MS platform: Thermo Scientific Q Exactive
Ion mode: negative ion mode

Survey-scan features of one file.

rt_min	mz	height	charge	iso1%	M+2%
2.47	295.134	1.2e5	-	-	-
2.47	149.133	2.9e5	-	-	-
2.47	220.146	1.5e5	-	-	-
2.48	83.025	9.9e5	-	-	-
2.48	258.991	3.3e5	-	-	-
2.48	627.520	1.7e5	-	-	-
2.48	552.299	1.4e5	-	-	-
2.48	356.172	4.8e5	2	32	-
2.48	291.124	4.7e5	-	-	-
2.48	283.987	2.7e5	-	-	-
2.48	359.222	1.8e5	-	-	-
2.49	401.200	6.8e5	-	-	-
2.49	293.139	2.8e5	-	-	-
2.49	334.664	1.6e5	-	-	-
2.49	358.172	1.3e5	-	-	-
2.50	242.122	9.1e5	1	15	-
2.50	357.101	6.9e5	1	18	-
2.50	655.551	1.6e5	-	-	-
2.50	211.170	1.5e5	-	-	-
2.50	315.196	7.5e5	1	22	-
2.50	244.137	5.0e5	1	16	-
2.50	347.259	1.3e5	-	-	-
2.51	531.299	9.4e5	1	33	-
2.51	417.195	3.7e5	1	26	-
2.51	197.154	3.1e5	-	-	-
2.51	334.162	3.0e5	-	-	-
2.51	314.582	2.9e5	-	-	-
2.51	293.212	2.0e5	-	-	-
2.51	402.203	1.9e5	-	-	-
2.51	321.243	1.7e5	-	-	-
2.51	209.097	1.2e5	-	-	-
2.52	387.238	4.4e5	1	23	-
2.52	276.029	3.1e5	-	-	-
2.52	273.091	2.1e5	-	-	-
2.52	279.380	1.4e5	-	-	-
2.53	319.227	5.8e5	-	-	-
2.53	317.212	5.8e5	1	25	-
2.53	327.154	5.4e5	2	42	-
2.53	240.106	1.8e5	-	-	-
2.53	419.191	1.5e5	-	-	-
2.53	173.118	1.4e5	-	-	-
2.53	301.120	1.2e5	-	-	-
2.54	329.671	3.7e5	-	-	-
2.54	340.161	1.7e5	-	-	-
2.54	313.181	1.7e5	-	-	-
2.54	415.143	1.5e5	-	-	-
2.54	297.620	4.0e5	-	-	-
2.54	363.165	2.8e5	2	37	-
2.54	595.244	2.5e5	-	-	-
2.54	320.231	1.2e5	-	-	-
2.55	185.154	9.2e5	1	14	-
2.55	697.290	2.7e5	1	54	-
2.55	257.176	2.2e5	-	-	-
2.55	485.249	1.3e5	-	-	-
2.56	297.614	9.7e5	2	37	-
2.56	594.241	9.2e5	-	-	-
2.56	329.170	9.1e5	1	9	-
2.56	263.130	7.0e5	2	27	-
2.56	274.048	5.0e5	2	31	-
2.56	508.303	3.1e5	1	34	-
2.56	169.123	2.5e5	-	-	-
2.56	415.321	2.3e5	-	-	-
2.56	799.008	2.1e5	-	-	-
2.56	462.757	2.0e5	-	-	-
2.56	329.588	1.5e5	-	-	-
2.56	528.272	1.3e5	-	-	-
2.56	255.197	3.3e5	-	-	-
2.56	350.175	1.9e5	-	-	-
2.56	474.256	1.5e5	-	-	-
2.56	441.337	1.4e5	-	-	-
2.57	549.103	1.6e5	-	-	-
2.57	546.319	1.6e5	-	-	-
2.57	188.035	8.3e5	-	-	-
2.57	274.099	2.6e5	2	30	-
2.57	167.107	1.2e5	-	-	-
2.58	234.158	2.0e5	-	-	-
2.59	923.504	9.0e5	-	-	-
2.59	480.273	2.4e5	-	-	-
2.59	473.327	1.3e5	-	-	-
2.59	295.228	6.0e5	1	17	-
2.59	587.416	4.2e5	-	-	-
2.59	329.086	3.7e5	-	-	-
2.59	264.138	3.3e5	-	-	-
2.59	361.238	2.3e5	-	-	-
2.59	697.318	2.2e5	-	-	-
2.59	300.262	2.2e5	-	-	-
2.59	357.165	1.8e5	-	-	-
2.59	331.191	1.8e5	-	-	-
2.60	601.431	2.8e5	1	41	-
2.60	448.241	1.2e5	2	73	-
2.60	343.149	7.5e5	-	-	-
2.60	695.239	6.4e5	-	-	-
2.60	615.447	5.8e5	1	40	-
2.60	140.919	4.6e5	-	-	-
2.60	924.507	3.8e5	1	47	-
2.60	347.617	2.4e5	-	-	-
2.60	518.288	2.3e5	-	-	-
2.60	372.160	2.2e5	-	-	-
2.60	180.842	1.9e5	-	-	-
2.60	241.181	1.8e5	-	-	-
2.60	390.240	1.6e5	-	-	-
2.60	499.155	1.3e5	-	-	-
2.61	585.327	2.6e5	-	-	-
2.61	588.419	1.5e5	-	-	-
2.61	450.926	1.3e5	-	-	-
2.61	142.917	4.9e5	-	-	-
2.61	557.280	4.1e5	-	-	-
2.61	234.110	1.3e5	-	-	-
2.61	121.014	1.3e5	-	-	-
2.61	222.023	1.3e5	-	-	-
2.62	696.243	2.3e5	-	-	-
2.62	351.165	1.9e5	-	-	-
2.62	151.006	1.4e5	-	-	-
2.63	253.144	5.0e5	-	-	-
2.63	343.651	2.8e5	-	-	-
2.63	209.154	2.4e5	-	-	-
2.63	222.091	2.1e5	-	-	-
2.63	150.009	1.9e5	-	-	-
2.63	282.096	1.9e5	-	-	-
2.63	443.247	1.0e6	1	31	9
2.63	271.228	9.3e5	1	17	-
2.63	531.272	8.7e5	1	27	-
2.63	283.080	6.1e5	1	17	-
2.63	347.116	5.8e5	-	-	-
2.63	655.551	3.8e5	-	-	-
2.63	429.337	2.7e5	1	31	-
2.63	259.075	2.2e5	-	-	-
2.63	387.097	2.0e5	-	-	-
2.63	469.226	1.9e5	-	-	-
2.63	309.243	1.5e5	-	-	-
2.63	337.238	1.4e5	-	-	-
2.63	99.008	1.3e5	-	-	-
2.63	586.330	1.3e5	-	-	-
2.64	153.092	7.2e5	1	10	-
2.64	529.256	5.3e5	1	33	-
2.64	627.520	4.0e5	1	37	-
2.64	225.062	3.5e5	-	-	-
2.64	250.145	3.0e5	-	-	-
2.64	560.335	2.4e5	1	30	-
2.64	164.035	2.1e5	-	-	-
2.64	263.165	1.9e5	-	-	-
2.64	402.020	1.9e5	-	-	-
2.64	345.176	1.7e5	-	-	-
2.64	323.144	1.5e5	-	-	-
2.64	745.283	1.4e5	-	-	-
2.64	265.181	4.3e5	-	-	-
2.65	127.003	8.8e5	-	-	-
2.65	509.288	7.5e5	-	-	-
2.65	356.157	1.7e5	2	39	-
2.65	656.554	1.6e5	-	-	-
2.66	192.049	7.8e5	1	11	-
2.66	202.090	7.3e5	1	11	-
2.66	83.014	6.9e5	-	-	-
2.66	219.175	3.6e5	-	-	-
2.66	289.101	2.1e5	-	-	-
2.66	327.174	2.0e5	-	-	-
2.66	330.158	1.8e5	-	-	-
2.66	396.347	1.6e5	-	-	-
2.66	358.152	1.4e5	-	-	-
2.66	160.033	8.5e5	1	14	-
2.66	361.180	2.3e5	-	-	-
2.67	342.141	1.3e5	-	-	-
2.67	335.222	3.0e5	-	-	-
2.67	159.094	1.6e5	-	-	-
2.68	329.154	7.3e5	-	-	-
2.68	403.191	3.1e5	-	-	-
2.68	270.111	2.6e5	-	-	-
2.68	74.990	2.4e5	-	-	-
2.68	434.006	1.9e5	-	-	-
2.68	198.041	1.6e5	-	-	-
2.68	235.134	1.6e5	-	-	-
2.68	341.118	1.4e5	-	-	-
2.68	200.075	1.3e5	-	-	-
2.69	163.076	5.1e5	-	-	-
2.69	88.004	2.6e5	-	-	-
2.69	242.176	2.4e5	-	-	-
2.69	445.085	1.5e5	-	-	-
2.69	269.933	1.4e5	-	-	-
2.69	93.001	1.4e5	-	-	-
2.69	367.212	1.2e5	-	-	-
2.69	237.092	6.0e5	-	-	-
2.69	345.186	2.6e5	-	-	-
2.69	227.165	2.1e5	-	-	-
2.69	261.612	2.0e5	-	-	-
2.69	241.039	1.9e5	-	-	-
2.69	374.045	1.6e5	-	-	-
2.69	223.076	1.4e5	-	-	-
2.69	515.267	1.2e5	-	-	-
2.69	92.021	1.2e5	-	-	-
2.70	510.289	6.2e5	-	-	-
2.70	221.154	5.8e5	-	-	-
2.70	299.026	5.4e5	1	22	-
2.70	337.168	4.9e5	-	-	-
2.70	433.226	4.3e5	-	-	-
2.70	145.087	2.5e5	-	-	-
2.70	141.092	2.4e5	-	-	-
2.70	362.184	1.6e5	-	-	-
2.70	217.012	1.3e5	-	-	-
2.70	269.610	9.0e5	-	-	-
2.70	510.252	6.1e5	1	33	-
